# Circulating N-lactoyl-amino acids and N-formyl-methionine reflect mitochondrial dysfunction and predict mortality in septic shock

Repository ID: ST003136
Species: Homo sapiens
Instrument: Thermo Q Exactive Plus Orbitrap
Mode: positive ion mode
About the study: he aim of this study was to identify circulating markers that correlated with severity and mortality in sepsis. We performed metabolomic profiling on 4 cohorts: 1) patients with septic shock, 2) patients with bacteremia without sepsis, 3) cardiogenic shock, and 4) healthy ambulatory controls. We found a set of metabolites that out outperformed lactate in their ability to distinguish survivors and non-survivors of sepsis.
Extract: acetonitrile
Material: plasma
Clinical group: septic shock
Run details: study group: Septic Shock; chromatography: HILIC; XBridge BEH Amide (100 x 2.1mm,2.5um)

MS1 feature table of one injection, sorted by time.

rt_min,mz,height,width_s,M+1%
5.52,755.827,1.4e5,5,-
5.52,662.817,1.3e5,6,-
5.52,308.887,1.3e5,5,-
5.52,602.818,1.2e5,6,-
5.52,176.849,7.6e4,8,-
5.54,687.888,8.5e5,5,-
5.54,592.921,7.2e5,5,-
5.54,319.910,6.7e5,7,-
5.54,589.911,6.1e5,5,-
5.54,494.944,5.7e5,5,-
5.54,176.869,5.7e5,14,-
5.54,491.934,5.5e5,5,-
5.54,136.949,4.9e5,10,-
5.54,502.842,4.9e5,7,-
5.54,306.889,4.8e5,6,-
5.54,401.855,4.7e5,7,-
5.54,406.863,4.3e5,6,-
5.54,692.897,4.1e5,5,-
5.54,366.910,4.1e5,6,-
5.54,324.918,3.9e5,6,-
5.54,300.988,3.9e5,5,-
5.54,292.970,3.8e5,5,-
5.54,461.895,3.7e5,6,-
5.54,398.965,3.6e5,5,-
5.54,297.978,3.6e5,5,-
5.54,698.797,3.5e5,7,-
5.54,689.887,3.5e5,5,-
5.54,221.933,3.5e5,6,-
5.54,594.920,3.4e5,5,-
5.54,600.819,2.8e5,7,-
5.54,518.874,2.8e5,5,-
5.54,390.947,2.8e5,5,-
5.54,172.973,2.8e5,6,-
5.54,420.897,2.6e5,5,-
5.54,136.952,2.6e5,8,-
5.54,504.841,2.6e5,6,-
5.54,591.909,2.6e5,5,-
5.54,114.893,2.5e5,15,-
5.54,138.934,2.4e5,10,-
5.54,700.796,2.3e5,5,-
5.54,226.941,2.3e5,6,-
5.54,499.832,2.2e5,6,-
5.54,94.933,2.1e5,13,-
5.54,562.863,2.0e5,7,-
5.54,303.879,1.8e5,6,-
5.54,798.771,1.8e5,5,-
5.54,363.900,1.7e5,5,-
5.54,464.887,1.6e5,6,-
5.54,793.762,1.6e5,5,-
5.54,270.950,1.5e5,6,-
5.54,564.881,1.5e5,6,-
5.54,504.822,1.3e5,7,-
5.54,785.864,1.2e5,5,-
5.54,178.865,1.2e5,13,-
5.54,79.925,1.1e5,14,-
5.54,634.782,9.9e4,6,-
5.54,365.916,9.7e4,6,-
5.56,138.919,6.2e5,18,-
5.56,343.981,5.2e5,6,-
5.56,245.944,3.5e5,6,-
5.56,307.963,3.4e5,5,-
5.56,334.992,2.2e5,5,-
5.56,435.979,1.9e5,5,-
5.56,321.908,1.6e5,5,-
5.56,248.002,1.5e5,7,-
5.56,559.852,1.1e5,6,-
5.56,94.934,8.3e4,9,-
5.58,152.022,9.0e5,6,-
5.58,308.984,5.7e5,6,-
5.58,213.005,4.6e5,5,-
5.58,403.942,4.4e5,6,-
5.58,155.041,3.1e5,5,-
5.58,136.994,2.4e5,9,-
5.58,171.030,1.5e5,5,-
5.60,241.095,5.4e5,5,-
5.60,632.760,1.5e5,14,-
5.60,634.761,1.1e5,5,-
5.60,176.888,8.7e4,6,-
5.62,405.079,9.2e5,4,-
5.62,203.139,4.3e5,8,-
5.62,309.100,3.6e5,5,-
5.62,276.928,2.4e5,5,-
5.62,118.061,1.8e5,7,-
5.62,255.073,1.1e5,7,-
5.62,476.762,1.0e5,6,-
5.64,102.055,5.9e5,4,-
5.64,142.993,5.0e5,6,-
5.64,178.951,4.2e5,6,-
5.64,316.785,3.4e5,6,-
5.64,210.122,3.0e5,5,-
5.64,141.998,2.9e5,6,-
5.64,278.829,1.7e5,7,-
5.64,205.086,1.5e5,5,-
5.64,124.087,1.1e5,8,-
5.66,76.076,8.7e5,7,-
5.66,232.842,8.5e5,10,-
5.66,74.060,8.3e5,4,-
5.66,276.831,7.2e5,6,-
5.66,376.788,5.2e5,6,-
5.66,197.975,3.9e5,5,-
5.66,476.743,2.8e5,5,-
5.66,234.840,2.6e5,6,-
5.66,414.743,2.5e5,5,-
5.66,378.785,2.0e5,5,-
5.66,391.284,9.8e4,6,-
5.68,170.092,8.9e5,12,-
5.68,103.039,4.4e5,5,-
5.68,111.148,4.3e5,5,-
5.68,118.086,3.0e5,6,-
5.68,91.054,9.5e4,6,-
5.68,175.108,8.2e4,5,-
5.68,123.055,5.8e4,5,-
5.70,274.910,5.3e5,6,-
5.70,229.155,3.4e5,5,-
5.70,83.060,2.9e5,13,-
5.70,100.076,1.0e5,13,-
5.71,168.946,7.7e5,6,-
5.71,122.964,7.3e5,5,-
5.71,339.038,3.9e5,6,-
5.71,361.020,2.7e5,7,-
5.71,192.074,2.1e5,9,-
5.71,144.102,1.8e5,5,-
5.71,98.058,1.8e5,3,-
5.73,328.035,9.1e5,6,-
5.73,291.127,8.9e5,5,-
5.73,636.945,7.5e5,5,-
5.73,246.033,6.8e5,5,-
5.73,124.073,6.6e5,8,-
5.73,282.071,6.1e5,5,-
5.73,134.019,6.1e5,8,-
5.73,718.947,5.1e5,5,-
5.73,800.951,4.9e5,3,-
5.73,348.100,4.7e5,6,-
5.73,439.160,3.7e5,7,-
5.73,430.103,3.5e5,5,-
5.73,140.047,3.0e5,7,-
5.73,882.953,3.0e5,9,-
5.73,135.977,2.8e5,5,-
5.73,159.995,1.7e5,5,-
5.75,555.986,9.3e5,5,-
5.75,694.987,9.1e5,8,-
5.75,257.143,8.5e5,5,-
5.75,202.006,8.4e5,7,-
5.75,241.998,8.0e5,6,-
5.75,546.955,7.2e5,6,-
5.75,391.980,7.0e5,6,-
5.75,473.983,6.6e5,6,-
5.75,78.046,6.2e5,8,-
5.75,389.973,6.0e5,7,-
5.75,576.498,5.5e5,5,-
5.75,76.039,5.1e5,6,-
5.75,628.958,5.0e5,7,-
5.75,301.990,4.9e5,6,-
5.75,717.985,4.5e5,5,-
5.75,776.990,4.0e5,9,-
5.75,156.042,3.9e5,15,-
5.75,471.976,3.8e5,7,-
5.75,776.025,3.7e5,8,-
5.75,534.975,3.7e5,8,-
5.75,301.035,3.6e5,8,-
5.75,860.036,3.5e5,6,-
5.75,858.993,3.5e5,7,-
5.75,710.962,3.5e5,10,-
5.75,575.495,3.4e5,5,-
5.75,505.473,3.4e5,5,-
5.75,799.987,3.1e5,6,-
5.75,587.957,3.0e5,7,-
5.75,792.963,2.9e5,5,-
5.75,719.990,2.8e5,5,-
5.75,298.025,2.7e5,7,-
5.75,546.473,2.5e5,6,-
5.75,410.038,2.4e5,8,-
5.75,128.947,2.2e5,5,-
5.75,599.937,1.9e5,14,-
5.75,80.948,1.8e5,28,-
5.75,517.935,1.7e5,8,-
5.77,612.021,8.8e5,6,-
5.77,75.444,8.0e5,5,-
5.77,637.989,6.7e5,5,-
5.77,269.022,6.6e5,21,-
5.77,694.024,6.2e5,6,-
5.77,553.979,6.2e5,7,-
5.77,535.496,5.4e5,6,-
5.77,778.034,5.3e5,6,-
5.77,635.982,4.6e5,6,-
5.77,104.980,4.6e5,22,-
5.77,268.948,4.4e5,32,-
5.77,629.481,4.0e5,5,-
5.77,657.979,3.9e5,10,-
5.77,588.478,3.8e5,7,-
5.77,858.030,3.8e5,5,-
5.77,937.504,3.3e5,10,-
5.77,617.500,3.1e5,6,-
5.77,722.942,2.8e5,9,-
5.77,186.967,2.4e5,33,-
5.77,574.044,2.2e5,5,-
5.77,669.479,2.0e5,9,-
5.77,940.994,1.7e5,6,-
5.79,105.028,6.1e5,17,-
5.79,186.983,5.5e5,10,-
